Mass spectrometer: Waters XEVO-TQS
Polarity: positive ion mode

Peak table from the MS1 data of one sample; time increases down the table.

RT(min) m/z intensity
3.45 234.143 7.8e6
3.45 253.088 5.4e6
3.45 120.790 5.4e6
3.45 171.866 5.2e6
3.45 176.922 5.2e6
3.45 162.777 5.0e6
3.45 171.610 3.9e6
3.45 180.122 3.9e6
3.48 233.695 1.8e7
3.48 233.759 1.7e7
3.48 233.503 1.7e7
3.48 233.887 1.6e7
3.48 235.359 1.2e7
3.48 233.247 1.1e7
3.48 244.512 9.0e6
3.48 236.127 8.1e6
3.48 233.183 7.9e6
3.48 242.527 7.5e6
3.48 242.719 7.4e6
3.48 242.399 7.4e6
3.48 242.847 7.1e6
3.48 242.975 6.5e6
3.48 242.207 5.9e6
3.48 155.672 5.8e6
3.48 120.534 5.4e6
3.48 173.914 5.2e6
3.48 199.068 4.2e6
3.48 196.572 3.9e6
3.48 164.825 3.3e6
3.52 161.561 4.1e7
3.52 162.201 2.8e7
3.52 244.768 9.2e6
3.52 242.463 7.5e6
3.52 242.591 7.0e6
3.52 244.256 6.9e6
3.52 103.828 6.8e6
3.52 268.129 6.2e6
3.52 120.662 6.1e6
3.52 244.192 5.8e6
3.52 246.432 5.6e6
3.52 246.560 4.7e6
3.52 179.674 4.5e6
3.52 171.482 4.4e6
3.52 173.978 4.4e6
3.52 173.850 3.8e6
3.55 233.311 1.3e7
3.55 244.448 1.2e7
3.55 244.704 1.2e7
3.55 235.295 1.2e7
3.55 244.960 9.7e6
3.55 244.320 8.7e6
3.55 244.384 7.8e6
3.55 242.655 7.4e6
3.55 250.592 6.8e6
3.55 250.656 6.7e6
3.55 252.512 6.6e6
3.55 171.546 6.3e6
3.55 245.088 6.1e6
3.55 312.869 5.8e6
3.55 270.114 4.5e6
3.55 246.880 4.5e6
3.55 162.969 4.5e6
3.55 246.944 4.5e6
3.55 163.097 4.1e6
3.55 164.889 3.9e6
3.55 162.457 3.8e6
3.55 164.953 3.6e6
3.59 244.576 9.4e6
3.59 312.805 7.1e6
3.59 313.125 6.7e6
3.59 242.335 6.7e6
3.59 120.918 6.2e6
3.59 334.951 6.1e6
3.59 242.271 5.9e6
3.59 312.677 5.7e6
3.59 312.997 5.7e6
3.59 334.567 5.2e6
3.59 335.143 4.9e6
3.59 171.738 4.8e6
3.59 335.207 4.7e6
3.59 246.688 4.5e6
3.59 312.549 4.4e6
3.59 60.945 3.5e6
3.62 161.497 3.5e7
3.62 163.417 1.6e7
3.62 138.647 9.7e6
3.62 242.783 7.8e6
3.62 243.039 6.7e6
3.62 155.416 5.9e6
3.62 176.730 4.9e6
3.62 176.858 4.4e6
3.62 196.636 4.0e6
3.62 104.148 3.9e6
3.65 178.842 6.7e7
3.65 179.034 6.4e7
3.65 178.778 6.4e7
3.65 178.714 6.2e7
3.65 178.970 6.1e7
3.65 178.650 6.1e7
3.65 178.906 6.1e7
3.65 179.162 5.8e7
3.65 179.098 5.8e7
3.65 178.586 5.5e7
3.65 178.522 5.0e7
3.65 179.226 4.3e7
3.65 161.689 4.2e7
3.65 178.458 4.2e7
3.65 162.009 4.1e7
3.65 180.890 4.0e7
3.65 180.762 3.4e7
3.65 178.394 3.4e7
3.65 181.018 3.3e7
3.65 181.146 3.2e7
3.65 180.634 3.2e7
3.65 180.506 3.1e7
3.65 181.211 2.5e7
3.65 180.442 2.5e7
3.65 179.290 2.4e7
3.65 164.121 1.9e7
3.65 163.481 1.9e7
3.65 164.249 1.1e7
3.65 139.287 1.1e7
3.65 181.339 9.4e6
3.65 138.967 8.2e6
3.65 139.031 8.0e6
3.65 138.903 7.9e6
3.65 138.519 7.9e6
3.65 269.922 7.8e6
3.65 172.058 5.6e6
3.65 171.674 5.4e6
3.65 162.649 4.8e6
3.65 237.727 4.7e6
3.65 237.855 4.2e6
3.65 179.994 4.2e6
3.65 60.689 4.1e6
3.65 276.578 4.0e6
3.65 246.752 3.9e6
3.65 163.033 3.9e6
3.69 164.185 1.3e7
3.69 155.800 6.9e6
3.69 252.704 6.6e6
3.69 138.455 6.1e6
3.69 103.956 5.9e6
3.69 252.384 5.5e6
3.72 163.545 1.8e7
3.72 161.305 1.5e7
3.72 163.353 1.3e7
3.72 139.095 9.6e6
3.72 138.839 9.5e6
3.72 138.775 8.7e6
3.72 138.711 8.6e6
3.72 242.911 7.9e6
3.72 195.996 7.7e6
3.72 139.159 7.2e6
3.72 334.887 6.2e6
3.72 252.576 6.2e6
3.72 196.252 5.7e6
3.72 196.828 5.6e6
3.72 104.084 5.2e6
3.72 128.278 5.1e6
3.72 198.812 4.5e6
3.72 177.114 3.5e6
3.76 282.787 4.1e7
3.76 282.723 3.9e7
3.76 282.851 3.8e7
3.76 283.107 3.8e7
3.76 283.043 3.8e7
3.76 195.036 3.7e7
3.76 282.979 3.7e7
3.76 161.433 3.6e7
3.76 282.915 3.5e7
3.76 282.659 3.2e7
3.76 283.171 2.9e7
3.76 282.531 2.9e7
3.76 282.595 2.9e7
3.76 283.235 2.8e7
3.76 283.299 2.6e7
3.76 300.068 2.4e7
3.76 299.876 2.3e7
3.76 300.004 2.2e7
3.76 163.737 2.2e7
3.76 163.609 2.1e7
3.76 163.801 2.1e7
3.76 163.673 2.1e7
3.76 164.057 2.0e7
3.76 300.196 1.8e7
3.76 139.351 1.5e7
3.76 300.260 1.4e7
3.76 195.420 9.2e6
3.76 195.484 9.1e6
3.76 278.882 7.9e6
3.76 138.583 7.2e6
3.76 155.544 7.1e6
3.76 164.313 6.9e6
3.76 162.393 6.7e6
3.76 195.612 6.5e6
3.76 278.434 5.8e6
3.76 162.841 4.8e6
3.76 334.823 4.7e6
3.76 103.444 4.7e6
3.76 237.535 4.5e6
3.76 196.316 4.4e6
3.76 127.574 4.3e6
3.76 162.905 4.0e6
3.79 194.972 4.3e7
3.79 194.716 4.2e7
3.79 194.844 4.0e7
3.79 194.780 3.9e7
3.79 195.100 3.8e7
3.79 194.908 3.7e7
3.79 194.652 3.6e7
3.79 180.954 3.5e7
3.79 194.588 3.3e7
3.79 181.082 3.2e7
3.79 195.228 3.2e7
3.79 195.164 3.2e7
3.79 195.292 2.8e7
3.79 194.460 2.6e7
3.79 194.524 2.6e7
3.79 162.265 1.5e7
3.79 195.356 1.5e7
3.79 194.396 1.3e7
3.79 195.804 1.1e7
3.79 195.932 9.7e6
3.79 195.740 8.8e6
3.79 195.548 8.4e6
3.79 196.124 7.9e6
3.79 196.188 7.8e6
3.79 196.060 7.8e6
3.79 195.676 7.2e6
3.79 269.986 7.2e6
3.79 155.480 6.0e6
3.79 155.736 5.7e6
3.79 179.738 5.6e6
3.79 179.610 4.2e6
3.79 164.569 4.2e6
3.79 173.530 3.9e6
3.82 197.084 5.8e6
3.82 237.471 4.0e6
3.86 269.410 6.2e6
3.86 279.202 5.9e6
3.86 171.994 4.3e6
3.89 178.330 1.8e7
3.89 130.070 1.7e7
3.89 129.814 1.5e7
3.89 129.558 1.2e7
3.89 195.868 8.5e6
3.89 130.390 8.3e6
3.89 155.032 7.2e6
3.89 180.122 4.3e6
3.89 162.713 4.0e6
3.93 180.378 2.2e7
3.93 129.686 1.5e7
3.93 130.326 1.2e7
3.93 103.508 5.6e6
3.93 130.454 5.1e6
3.93 199.004 4.1e6
3.93 276.578 3.8e6
3.93 284.835 3.8e6
3.96 130.006 1.7e7
3.96 129.942 1.6e7
3.96 130.134 1.6e7
3.96 357.097 1.5e7
3.96 373.994 1.5e7
3.96 130.262 1.4e7
3.96 130.198 1.3e7
3.96 374.122 1.3e7
3.96 129.622 1.2e7
3.96 373.866 1.2e7
3.96 373.802 1.1e7
3.96 373.738 1.1e7
3.96 373.930 1.0e7
3.96 373.546 1.0e7
3.96 374.250 9.8e6
3.96 374.442 5.9e6
3.96 155.352 5.0e6
3.96 218.974 4.1e6
3.99 356.841 1.7e7
3.99 357.033 1.7e7
3.99 357.161 1.6e7
3.99 356.905 1.6e7
3.99 356.969 1.5e7
3.99 129.878 1.5e7
3.99 356.585 1.5e7
3.99 356.777 1.5e7
3.99 129.750 1.5e7
3.99 356.713 1.4e7
3.99 356.649 1.4e7
3.99 373.610 1.4e7
3.99 373.674 1.3e7
3.99 356.521 1.2e7
3.99 374.058 1.2e7
3.99 357.289 1.2e7
3.99 374.186 1.1e7
3.99 378.794 1.1e7
3.99 379.114 1.0e7
3.99 374.314 1.0e7
3.99 378.730 9.8e6
3.99 129.494 9.0e6
3.99 356.457 8.3e6
3.99 378.858 8.2e6
3.99 378.538 8.0e6
3.99 357.353 7.8e6
3.99 373.482 7.4e6
3.99 374.378 6.7e6
3.99 156.056 6.0e6
4.03 378.986 7.5e6
4.03 181.403 5.4e6
4.03 199.964 4.9e6
4.03 121.110 4.8e6
4.03 110.997 4.2e6
4.03 173.530 3.9e6
4.06 252.832 8.5e6
4.06 267.233 7.6e6
4.06 199.132 3.4e6
4.10 357.225 1.4e7
4.10 357.417 7.5e6
4.10 148.184 4.9e6
4.10 171.930 4.8e6
4.10 142.807 3.9e6
4.13 378.922 9.0e6
4.13 379.050 8.4e6
4.13 379.178 8.2e6
4.13 378.666 7.8e6
4.13 379.242 7.0e6
4.13 378.602 6.9e6
4.13 173.466 4.6e6
4.13 128.342 3.1e6
4.16 343.848 4.2e7
4.16 344.040 4.1e7
4.16 343.911 4.0e7
4.16 344.104 3.9e7
4.16 343.719 3.6e7
4.16 343.976 3.6e7
4.16 344.168 3.6e7
4.16 343.656 3.5e7
4.16 180.698 3.4e7
4.16 344.296 3.1e7
4.16 343.591 3.1e7
4.16 344.232 2.9e7
4.16 327.014 2.3e7
4.16 327.078 2.1e7
4.16 344.424 1.8e7
4.16 211.997 8.3e6
4.16 198.812 4.1e6
4.20 211.869 1.1e7
4.20 212.061 1.1e7
4.20 211.805 1.1e7
4.20 211.933 8.8e6
4.20 212.189 8.7e6
4.20 212.253 8.4e6
4.20 212.125 8.2e6
4.20 211.741 7.9e6
4.20 211.613 7.3e6
4.20 212.317 7.2e6
4.20 200.092 5.3e6
4.20 237.407 3.9e6
4.20 265.761 3.9e6
4.23 250.912 4.5e6
4.23 174.042 4.3e6
4.23 276.642 3.6e6
4.30 417.837 5.5e7
4.30 418.093 5.5e7
4.30 417.773 5.2e7
4.30 417.901 5.2e7
4.30 417.965 5.2e7
4.30 417.709 5.0e7
4.30 418.157 4.9e7
4.30 418.029 4.8e7
4.30 417.645 4.5e7
4.30 418.221 4.5e7
4.30 417.581 4.2e7
4.30 418.285 4.0e7
4.30 418.349 3.6e7
4.30 417.517 3.5e7
4.30 418.414 2.5e7
4.30 401.004 2.5e7
4.30 400.940 2.4e7
4.30 400.748 2.2e7
4.30 400.812 2.1e7
4.30 400.684 2.1e7
4.30 418.477 2.0e7
4.30 401.196 2.0e7
4.30 400.620 2.0e7
4.30 400.556 1.9e7
4.30 417.453 1.8e7
4.30 418.542 1.7e7
4.30 418.734 1.3e7
4.30 418.669 1.1e7
4.30 418.926 1.1e7
4.30 422.766 1.0e7
4.30 418.862 9.8e6
4.30 422.958 9.4e6
4.30 418.798 9.3e6
4.30 422.574 8.3e6
4.30 423.150 7.5e6
4.30 402.028 5.4e6
4.30 422.446 5.2e6
4.30 268.129 5.2e6
4.30 401.708 5.1e6
